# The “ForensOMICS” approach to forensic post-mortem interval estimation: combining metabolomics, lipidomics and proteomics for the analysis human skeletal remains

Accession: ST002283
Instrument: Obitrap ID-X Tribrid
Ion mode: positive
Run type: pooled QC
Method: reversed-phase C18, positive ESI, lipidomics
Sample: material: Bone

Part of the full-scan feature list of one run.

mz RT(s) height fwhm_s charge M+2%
815.5801 865 7.8e5 2 - -
708.5131 865 7.8e5 15 - -
954.1524 865 7.6e5 2 - -
867.1023 865 7.3e5 2 - -
950.7271 865 7.2e5 4 - -
568.4799 865 7.1e5 3 - -
672.4914 865 7.1e5 2 - -
642.4472 865 6.8e5 2 - -
710.1592 865 6.4e5 8 - -
495.0251 865 6.3e5 6 - -
576.4125 865 6.2e5 7 - -
879.7431 865 6.2e5 4 - -
629.4698 865 5.9e5 6 - -
990.6824 865 5.9e5 3 - -
727.9998 865 5.9e5 5 - -
702.5020 865 5.8e5 5 - -
644.4110 865 5.4e5 8 - -
820.5158 865 5.0e5 9 - -
859.6067 871 5.1e5 3 - -
528.9083 872 5.4e5 15 - -
666.1326 872 1.3e6 6 - -
754.4765 872 5.0e5 5 - -
779.0501 873 1.3e6 8 - -
671.1298 873 7.0e5 5 - -
885.5510 873 6.6e5 6 - -
617.4625 873 6.3e5 18 - -
1098.8011 873 5.4e5 8 - -
628.1065 873 5.0e5 5 - -
879.7422 876 1.5e6 5 - -
946.6558 876 1.2e6 4 - -
464.3008 876 6.6e5 3 - -
625.4603 876 5.4e5 3 - -
570.4218 876 5.0e5 3 - -
567.3629 876 8.4e5 16 - -
888.1122 877 1.3e6 21 - -
812.7287 877 6.1e5 5 - -
640.4054 877 5.1e5 8 - -
581.7035 878 9.8e5 8 - -
577.8695 879 4.9e5 6 - -
583.7455 879 1.0e6 8 - -
684.4751 879 4.8e5 8 - -
1184.8470 881 2.2e6 8 - -
1009.7460 881 2.1e6 4 - -
688.5223 881 1.8e6 4 - -
571.4615 881 1.6e6 4 - -
656.5324 881 1.3e6 4 1 -
789.6142 881 1.3e6 4 - -
790.5901 881 1.3e6 8 - -
584.4749 881 1.3e6 4 - -
659.5142 881 1.2e6 3 - -
1170.8581 881 1.2e6 4 - -
1038.7801 881 1.1e6 4 - -
628.5009 881 1.1e6 5 - -
1126.8318 881 1.1e6 5 - -
664.4609 881 9.6e5 4 - -
601.4720 881 9.0e5 5 - -
776.4888 881 6.1e5 15 - -
953.6517 881 5.2e5 7 - -
975.6635 882 5.2e5 3 2 -
907.7777 882 2.1e6 3 - -
879.7429 882 1.8e6 4 - -
899.7905 882 1.8e6 4 - -
881.7589 882 1.7e6 4 - -
1185.8510 882 1.3e6 4 - -
905.7582 882 1.2e6 3 - -
879.7421 887 1.3e6 3 - -
524.4536 887 7.1e5 3 - -
904.8298 894 1.9e6 6 - -
954.1520 899 5.7e5 3 - -
